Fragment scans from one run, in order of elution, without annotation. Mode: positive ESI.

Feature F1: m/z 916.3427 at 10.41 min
mass/charge|Rel. Int.
609.867|8
610.874|25
611.879|91
612.885|83
613.891|44
614.896|8
913.424|3
914.330|9
916.339|100

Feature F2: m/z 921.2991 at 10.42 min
mass/charge|Rel. Int.
610.872|2
611.881|19
612.887|18
613.893|10
614.897|7
615.899|11
616.902|10
916.342|6
918.362|2
921.302|100

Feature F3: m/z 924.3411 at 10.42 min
mass/charge|Rel. Int.
579.536|25
613.893|3
614.897|7
615.900|9
616.905|8
623.505|6
635.874|3
651.538|5
907.776|4
921.302|100

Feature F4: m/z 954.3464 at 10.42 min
mass/charge|Rel. Int.
579.537|5
924.313|100
924.811|8
935.252|18
954.347|18

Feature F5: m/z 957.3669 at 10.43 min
mass/charge|Rel. Int.
59.063|9
579.536|3
924.314|100
924.803|8
935.258|15
954.339|26
954.830|3
957.366|92

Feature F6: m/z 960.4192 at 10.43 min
mass/charge|Rel. Int.
59.063|11
579.527|2
612.896|2
924.313|72
924.804|4
935.253|10
954.348|16
957.368|100
957.778|12

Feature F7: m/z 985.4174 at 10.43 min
mass/charge|Rel. Int.
88.113|2
924.314|41
935.254|6
943.808|2
954.354|10
957.370|57
957.786|8
960.389|100
960.826|8
985.408|20

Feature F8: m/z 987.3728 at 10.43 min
mass/charge|Rel. Int.
88.112|9
924.313|34
935.250|4
954.357|5
957.368|54
957.801|3
960.382|100
960.844|7
985.409|26
985.769|3

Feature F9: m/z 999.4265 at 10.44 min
mass/charge|Rel. Int.
924.319|31
929.750|11
957.368|55
960.383|100
960.821|5
985.388|8
985.420|13
985.768|5
987.415|98
987.732|14

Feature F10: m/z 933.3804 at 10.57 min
mass/charge|Rel. Int.
551.503|4
575.503|20
577.521|100
579.536|15
603.538|70
605.552|4
628.916|2
859.779|3
876.806|90
933.378|8

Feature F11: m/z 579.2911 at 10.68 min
mass/charge|Rel. Int.
301.141|100
579.293|13

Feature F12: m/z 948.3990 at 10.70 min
mass/charge|Rel. Int.
301.141|30
551.504|31
565.524|15
579.537|32
643.936|11
653.552|18
838.546|20
838.624|39
838.791|100
948.404|50

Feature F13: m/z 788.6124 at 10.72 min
mass/charge|Rel. Int.
130.158|11
133.085|1
184.073|24
603.535|2
647.502|1
756.759|1
770.779|1
771.442|1
771.778|1
788.616|100

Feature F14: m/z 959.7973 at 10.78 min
mass/charge|Rel. Int.
607.569|6
633.583|10
653.551|11
872.789|6
883.776|52
937.832|6
952.814|6
952.875|5
954.848|98
959.807|100

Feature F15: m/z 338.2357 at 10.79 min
mass/charge|Rel. Int.
59.062|100
60.065|12
60.083|41
88.111|5
101.061|14
115.073|3
149.022|8
159.066|3
195.114|3
321.255|3

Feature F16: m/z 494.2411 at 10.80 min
mass/charge|Rel. Int.
102.127|27
149.024|21
167.993|14
293.196|13
321.310|13
338.223|100
338.271|18
338.341|77
476.234|87
494.234|70

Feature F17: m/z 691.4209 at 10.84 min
mass/charge|Rel. Int.
301.139|41
413.267|100
691.421|23

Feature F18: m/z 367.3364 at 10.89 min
mass/charge|Rel. Int.
88.113|100
89.116|39
322.312|2
367.337|26

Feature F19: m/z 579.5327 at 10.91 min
mass/charge|Rel. Int.
301.142|100
367.265|2
367.336|2
579.536|99

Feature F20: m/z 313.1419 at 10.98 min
mass/charge|Rel. Int.
62.984|5
91.054|38
149.023|100
173.042|12
183.009|4
205.086|22
226.987|9
227.002|5
285.164|20
296.198|4

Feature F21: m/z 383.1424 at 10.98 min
mass/charge|Rel. Int.
149.023|14
205.086|3
285.166|3
301.141|100
313.150|8
383.147|4

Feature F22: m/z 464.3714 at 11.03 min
mass/charge|Rel. Int.
74.098|100
88.113|8
149.025|3
361.031|4
404.105|3
435.339|3
464.372|79

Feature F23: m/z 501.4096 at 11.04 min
mass/charge|Rel. Int.
88.113|14
102.128|5
175.131|4
377.232|5
464.226|5
464.246|9
464.292|11
464.320|12
464.370|100
484.356|20

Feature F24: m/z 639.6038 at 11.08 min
mass/charge|Rel. Int.
149.024|4
189.165|2
243.212|2
245.223|2
369.352|13
371.360|100
391.276|3
492.406|29
639.608|14

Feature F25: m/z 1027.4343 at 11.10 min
mass/charge|Rel. Int.
579.537|43
607.569|78
634.935|3
871.781|3
894.854|100
1027.437|4

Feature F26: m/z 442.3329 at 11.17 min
mass/charge|Rel. Int.
59.052|5
117.091|2
175.132|8
233.173|4
301.141|96
383.144|8
383.221|5
383.331|100
425.312|45
442.337|46

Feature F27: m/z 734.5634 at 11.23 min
mass/charge|Rel. Int.
184.073|29
579.535|11
601.518|16
699.494|69
699.589|3
699.733|2
734.570|100

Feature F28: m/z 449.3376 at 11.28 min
mass/charge|Rel. Int.
59.063|93
165.091|6
301.142|5
371.168|2
413.267|100
429.131|3
429.237|27
429.318|6
429.372|44
449.341|59

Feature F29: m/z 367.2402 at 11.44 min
mass/charge|Rel. Int.
88.113|100
89.116|38
322.311|2

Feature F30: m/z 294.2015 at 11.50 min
mass/charge|Rel. Int.
115.075|6
161.095|63
175.112|7
193.122|6
203.106|37
221.117|49
235.167|7
238.143|8
277.177|40
294.201|100

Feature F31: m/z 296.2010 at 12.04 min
mass/charge|Rel. Int.
121.029|3
149.023|100
205.086|17
279.160|17

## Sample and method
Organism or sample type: Mus musculus
Sample: material: retinal tissue; method: QTOF positive mode; sex: female; time: 1 year old
Dataset: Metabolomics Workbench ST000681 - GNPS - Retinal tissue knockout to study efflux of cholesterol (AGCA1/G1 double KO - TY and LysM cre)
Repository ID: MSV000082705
